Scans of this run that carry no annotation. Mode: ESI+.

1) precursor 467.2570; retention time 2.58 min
* 467.250;100
* 425.237;9
* 424.258;3
* 423.260;9
* 405.272;3
* 381.246;2
* 380.220;5
* 379.274;5
* 363.212;4
* 362.205;30
* 336.223;3
* 318.214;9
* 296.161;6
* 252.165;5
* 191.114;9
* 84.080;4
* 72.080;3

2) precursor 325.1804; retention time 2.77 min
* 307.165;26
* 280.934;26
* 226.126;18
* 225.121;100
* 220.958;13
* 210.088;12
* 208.114;11
* 207.112;86
* 163.083;12
* 126.053;17
* 84.080;15

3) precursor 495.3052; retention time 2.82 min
* 479.271;21
* 478.271;55
* 467.269;49
* 466.268;100
* 452.255;38
* 422.212;12
* 421.210;28
* 368.187;16
* 350.171;16
* 253.084;20
* 229.201;12
* 225.091;40
* 213.088;10
* 212.176;16
* 169.132;10
* 155.116;53
* 129.136;10
* 112.110;21

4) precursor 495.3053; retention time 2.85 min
* 479.276;15
* 478.271;39
* 467.272;38
* 466.270;100
* 453.262;9
* 452.254;31
* 421.211;37
* 350.177;18
* 271.096;14
* 253.085;13
* 229.203;10
* 225.089;24
* 213.090;13
* 155.116;36
* 129.137;13
* 112.110;25
* 100.074;18
* 84.080;12

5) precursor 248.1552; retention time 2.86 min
* 226.088;13
* 225.091;100
* 210.071;15
* 197.091;7
* 182.069;11
* 181.063;6
* 156.120;6
* 155.116;51
* 131.047;16
* 129.137;6
* 120.054;13
* 119.047;9
* 113.069;22
* 112.110;21
* 107.050;9
* 103.053;9
* 91.055;12
* 84.080;11

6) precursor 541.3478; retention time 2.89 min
* 394.284;8
* 393.289;13
* 377.255;55
* 362.237;12
* 360.230;12
* 319.203;15
* 303.170;10
* 278.192;6
* 277.190;11
* 249.131;6
* 248.125;12
* 247.143;10
* 192.073;20
* 191.068;100
* 155.118;5
* 151.073;12
* 129.138;15
* 112.109;16

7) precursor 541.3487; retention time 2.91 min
* 524.306;7
* 377.251;41
* 362.246;20
* 320.198;12
* 319.198;10
* 303.165;12
* 277.194;9
* 248.126;19
* 247.141;12
* 206.117;9
* 192.074;12
* 191.069;100
* 163.079;7
* 155.117;17
* 151.073;21
* 129.136;26
* 116.067;8
* 112.112;26

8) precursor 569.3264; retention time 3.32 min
* 86.095;100

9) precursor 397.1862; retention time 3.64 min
* 235.151;20
* 234.147;100
* 216.136;14
* 192.138;19
* 190.123;5
* 176.106;13
* 148.075;15
* 131.000;5

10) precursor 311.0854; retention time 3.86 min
* 245.103;9
* 218.021;7
* 173.054;5
* 157.076;6
* 156.075;100
* 156.010;31
* 155.067;8
* 154.060;11
* 108.042;23
* 92.049;17

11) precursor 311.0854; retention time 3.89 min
* 245.101;10
* 230.079;5
* 218.021;8
* 173.057;10
* 157.078;6
* 156.075;100
* 156.010;42
* 155.067;7
* 154.060;11
* 108.043;44
* 92.048;25

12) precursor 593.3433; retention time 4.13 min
* 591.317;10
* 470.261;4
* 469.254;18
* 468.248;21
* 467.240;4
* 345.174;23
* 344.172;100
* 343.164;90

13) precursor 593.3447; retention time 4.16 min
* 591.318;11
* 470.263;6
* 469.255;9
* 468.249;14
* 466.230;5
* 345.177;21
* 344.171;69
* 343.165;100

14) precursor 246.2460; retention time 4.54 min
* 244.205;23
* 228.229;100
* 216.920;23
* 175.965;19
* 163.029;20
* 130.999;44
* 124.084;52
* 106.087;31
* 102.089;42
* 88.075;52
* 84.960;36

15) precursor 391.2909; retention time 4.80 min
* 356.265;20
* 355.261;100
* 337.251;26
* 254.200;15
* 213.161;20
* 201.161;15
* 199.147;20
* 175.146;19
* 173.131;25
* 161.131;43
* 159.115;88
* 149.131;18
* 147.114;38
* 135.116;39
* 133.100;24
* 121.100;21
* 119.085;18
* 95.084;15

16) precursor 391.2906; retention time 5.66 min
* 356.265;14
* 355.262;59
* 337.253;19
* 319.239;11
* 310.258;20
* 309.257;100
* 227.178;11
* 215.178;21
* 213.164;25
* 201.162;22
* 199.147;27
* 161.131;16
* 159.116;16
* 149.130;30
* 147.114;23
* 145.100;64
* 133.100;14
* 107.083;15

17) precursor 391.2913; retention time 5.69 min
* 355.264;48
* 337.251;29
* 310.259;29
* 309.256;100
* 245.150;11
* 227.178;10
* 215.176;16
* 213.161;16
* 201.163;22
* 199.146;20
* 161.131;13
* 159.116;12
* 149.130;29
* 147.115;13
* 145.100;62
* 119.083;11
* 107.083;10
* 95.083;18

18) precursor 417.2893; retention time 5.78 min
* 232.916;7
* 135.082;15
* 120.088;17
* 119.085;100
* 107.082;13
* 91.054;9

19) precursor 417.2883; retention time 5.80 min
* 417.283;100
* 135.079;9
* 119.083;50

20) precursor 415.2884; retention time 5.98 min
* 413.266;15
* 413.232;11
* 382.053;9
* 358.277;15
* 357.279;100
* 275.199;19
* 261.193;13
* 249.183;10
* 229.191;10
* 221.150;12
* 195.133;10
* 175.146;16
* 161.133;19

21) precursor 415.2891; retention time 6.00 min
* 413.266;100
* 357.281;16
* 323.157;8
* 321.258;7
* 261.184;7
* 178.011;13
* 161.131;6
* 159.114;9
* 157.098;6
* 147.112;10
* 145.098;8
* 135.115;10

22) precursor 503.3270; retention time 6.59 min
* 501.296;79
* 465.333;26
* 446.320;43
* 445.314;100

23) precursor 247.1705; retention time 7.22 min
* 221.145;8
* 203.140;6
* 191.942;5
* 183.938;5
* 169.103;5
* 148.085;20
* 124.085;100
* 107.058;11
* 100.973;6
* 83.059;6

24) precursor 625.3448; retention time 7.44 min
* 623.030;27
* 622.029;100
* 558.018;5
* 540.007;11
* 477.990;4

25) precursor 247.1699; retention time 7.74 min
* 197.067;5
* 194.130;4
* 165.111;9
* 148.084;32
* 124.085;100
* 116.964;10
* 107.057;13
* 100.971;5
* 84.958;4
* 83.059;5

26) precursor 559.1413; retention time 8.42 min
* 227.038;100
* 90.976;95

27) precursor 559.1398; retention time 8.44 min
* 559.424;1
* 559.132;100

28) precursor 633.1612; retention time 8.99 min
* 357.058;100
* 300.058;47
* 158.962;42

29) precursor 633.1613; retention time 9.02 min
* 357.065;100
* 356.070;56
* 346.792;66
* 300.057;72
* 184.886;94

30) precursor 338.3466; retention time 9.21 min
* 321.314;40
* 303.303;43
* 149.131;79
* 135.115;94
* 121.099;66
* 114.089;49
* 111.115;38
* 111.079;51
* 109.099;49
* 107.084;56
* 100.074;53
* 97.100;100
* 97.063;49
* 95.084;65
* 93.069;50
* 83.084;83
* 81.068;42
* 69.069;49

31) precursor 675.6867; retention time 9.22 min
* 339.346;32
* 338.340;100
* 322.315;5
* 321.312;26
* 304.307;6
* 303.305;21
* 254.244;5
* 212.207;5
* 163.147;6
* 153.127;7
* 142.121;9
* 135.114;5
* 128.105;5
* 125.130;5
* 111.115;5
* 109.099;7
* 97.098;7
* 95.083;5

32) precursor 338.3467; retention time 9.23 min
* 303.304;36
* 163.146;36
* 149.131;60
* 135.115;85
* 128.106;34
* 121.099;67
* 114.090;56
* 111.078;45
* 109.100;46
* 107.084;47
* 100.074;54
* 97.099;100
* 97.064;49
* 95.084;53
* 93.068;42
* 83.084;82
* 81.068;36
* 69.069;41

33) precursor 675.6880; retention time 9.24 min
* 360.324;5
* 339.344;23
* 338.340;100
* 322.316;8
* 321.314;30
* 303.300;5
* 240.227;4
* 219.211;5
* 207.213;5
* 184.890;8
* 184.169;5
* 149.128;5
* 125.130;5
* 121.103;8
* 114.091;7
* 111.114;9
* 109.099;5
* 83.082;5

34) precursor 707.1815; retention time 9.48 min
* 446.704;78
* 361.036;100
* 358.065;73

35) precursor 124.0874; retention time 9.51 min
* 122.094;100
* 121.086;18
* 116.970;5
* 107.071;24
* 106.063;19
* 105.041;5
* 95.047;8
* 83.060;5
* 77.038;7

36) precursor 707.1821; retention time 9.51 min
* 361.031;100
* 359.026;85
* 357.071;97
* 356.070;78
* 355.073;59
* 301.052;36
* 300.061;73
* 287.002;31
* 284.812;46
* 225.051;42
* 224.062;70
* 223.059;44
* 210.080;34
* 184.885;39

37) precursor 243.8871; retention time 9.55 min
* 228.893;10
* 215.887;5
* 210.882;9
* 200.099;5
* 194.868;5
* 192.873;5
* 189.111;5
* 165.113;9
* 148.085;19
* 124.085;100

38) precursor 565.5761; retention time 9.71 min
* 342.773;6
* 328.337;11
* 327.335;31
* 311.314;33
* 310.309;100
* 309.324;21
* 300.312;7
* 299.301;21
* 284.811;6
* 283.283;18
* 282.279;99
* 281.296;13
* 242.852;5
* 198.859;6
* 184.888;10

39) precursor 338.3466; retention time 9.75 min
* 303.304;63
* 296.328;40
* 163.147;42
* 149.131;58
* 139.108;45
* 135.115;100
* 121.099;69
* 114.089;56
* 111.115;38
* 109.099;53
* 107.084;54
* 100.074;46
* 97.100;95
* 97.063;57
* 95.085;64
* 93.068;59
* 83.085;62
* 81.068;50

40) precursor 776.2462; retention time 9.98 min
* 503.109;8
* 431.088;12
* 430.087;19
* 429.089;33
* 371.098;32
* 360.028;11
* 359.029;23
* 357.066;27
* 356.072;36
* 355.068;100
* 341.018;12
* 299.063;33
* 297.080;10
* 286.009;8
* 285.007;10
* 281.050;11
* 223.062;29
* 149.042;9

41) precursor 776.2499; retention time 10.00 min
* 445.121;18
* 429.088;24
* 372.107;21
* 371.103;60
* 359.027;40
* 357.067;20
* 356.068;58
* 355.067;100
* 341.018;16
* 301.059;27
* 299.059;77
* 297.083;20
* 285.006;34
* 281.052;35
* 224.061;21
* 223.061;47
* 162.907;26
* 149.045;18

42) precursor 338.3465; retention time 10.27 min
* 321.314;43
* 303.301;32
* 149.131;55
* 135.115;77
* 128.106;33
* 125.094;30
* 121.100;78
* 114.090;43
* 111.115;37
* 111.078;35
* 107.083;32
* 100.074;42
* 97.100;59
* 97.064;46
* 95.084;82
* 83.084;100
* 81.069;43
* 69.068;42

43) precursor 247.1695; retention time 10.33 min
* 212.875;7
* 194.867;6
* 165.112;11
* 148.085;31
* 135.969;4
* 125.089;6
* 124.085;100
* 117.957;6
* 115.962;5
* 107.063;6
* 91.054;6

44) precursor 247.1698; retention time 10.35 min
* 230.885;9
* 229.892;7
* 222.859;6
* 212.879;12
* 194.865;12
* 165.114;14
* 148.084;17
* 135.967;12
* 125.089;8
* 124.085;100
* 118.964;5
* 117.959;11
* 107.057;6
* 83.060;7
* 80.945;6

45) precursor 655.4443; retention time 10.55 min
* 461.300;35
* 460.294;100
* 446.278;8
* 445.271;26

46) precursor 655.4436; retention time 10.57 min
* 462.302;14
* 461.298;31
* 460.294;100
* 446.282;10
* 446.238;6
* 445.272;31
* 443.292;6
* 418.249;4
* 223.091;7
* 181.080;5
* 123.039;5

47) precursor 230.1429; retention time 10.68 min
* 189.111;5
* 172.082;7
* 150.067;9
* 149.089;14
* 148.085;100
* 130.957;5
* 128.961;14
* 119.971;13
* 118.966;19
* 108.066;7
* 107.057;13
* 95.085;7

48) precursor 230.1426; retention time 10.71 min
* 150.068;5
* 149.085;12
* 148.085;100
* 128.962;10
* 120.963;4
* 119.975;7
* 118.964;26
* 107.058;13
* 101.964;4

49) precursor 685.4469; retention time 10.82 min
* 685.437;100
* 683.639;6
* 683.447;5
* 683.351;6
* 683.316;6
* 309.123;7
* 190.895;6
* 183.060;5

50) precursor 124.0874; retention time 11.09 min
* 124.086;28
* 122.094;100
* 121.086;24
* 107.072;22
* 106.063;29
* 80.050;6
* 79.051;19

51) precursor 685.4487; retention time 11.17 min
* 683.452;67
* 588.983;69
* 335.222;83
* 281.135;78
* 216.919;87
* 184.887;100
* 123.041;81
* 90.976;97

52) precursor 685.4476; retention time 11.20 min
* 685.436;100

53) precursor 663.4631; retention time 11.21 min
* 661.430;4
* 608.404;11
* 607.394;41
* 552.328;22
* 551.326;65
* 497.275;4
* 496.267;32
* 495.264;100
* 440.205;12
* 439.204;34
* 383.142;5
* 226.949;6

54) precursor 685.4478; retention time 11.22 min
* 685.436;100

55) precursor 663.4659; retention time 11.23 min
* 609.396;5
* 608.394;17
* 607.388;36
* 553.333;4
* 552.331;26
* 551.327;65
* 497.275;4
* 496.270;35
* 495.264;100
* 440.210;7
* 439.204;22
* 383.141;11

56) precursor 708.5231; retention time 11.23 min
* 705.486;7
* 665.461;8
* 664.459;36
* 663.452;63
* 609.408;10
* 608.393;29
* 607.388;100
* 552.334;37
* 551.329;100
* 496.267;26
* 495.267;85
* 440.209;8
* 439.201;12
* 295.154;7
* 231.057;6
* 219.058;8
* 218.916;7
* 216.922;9

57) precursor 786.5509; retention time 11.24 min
* 664.456;11
* 663.452;27
* 608.398;15
* 607.391;29
* 552.328;18
* 551.329;34
* 496.267;10
* 495.267;16
* 124.085;100
* 122.094;24

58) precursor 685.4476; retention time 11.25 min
* 685.436;100

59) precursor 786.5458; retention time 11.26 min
* 665.472;7
* 664.455;12
* 663.450;34
* 609.400;9
* 608.396;17
* 607.391;41
* 552.336;12
* 551.332;39
* 496.267;14
* 495.265;16
* 327.142;4
* 226.949;5
* 175.032;4
* 125.088;4
* 124.085;100
* 122.095;28

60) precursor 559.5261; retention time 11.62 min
* 557.411;29
* 557.374;27
* 517.347;27
* 461.278;28
* 330.835;29
* 237.111;30
* 226.950;64
* 216.919;37
* 189.050;26
* 158.963;100
* 90.975;51
* 64.976;39

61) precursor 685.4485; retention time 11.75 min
* 683.555;51
* 226.950;100
* 223.086;44
* 218.914;33
* 216.922;54
* 191.029;35
* 176.038;34
* 158.962;50
* 90.974;42

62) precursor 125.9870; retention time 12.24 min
* 119.957;5
* 118.966;9
* 116.970;24
* 102.970;14
* 101.946;5
* 84.958;100
* 73.937;5
* 59.931;9

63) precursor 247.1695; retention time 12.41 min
* 226.893;7
* 224.927;7
* 186.940;4
* 178.918;5
* 174.896;7
* 166.936;4
* 165.111;12
* 157.895;5
* 148.084;20
* 132.927;4
* 127.886;6
* 125.087;6
* 124.086;100
* 107.059;14
* 84.958;17

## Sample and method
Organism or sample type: Mus musculus
Instrument: maXis
Run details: material: feces; time: day 5 of C21; genotype: TH-Cre; treatment: control virus (no DREADD) with C21
Accession: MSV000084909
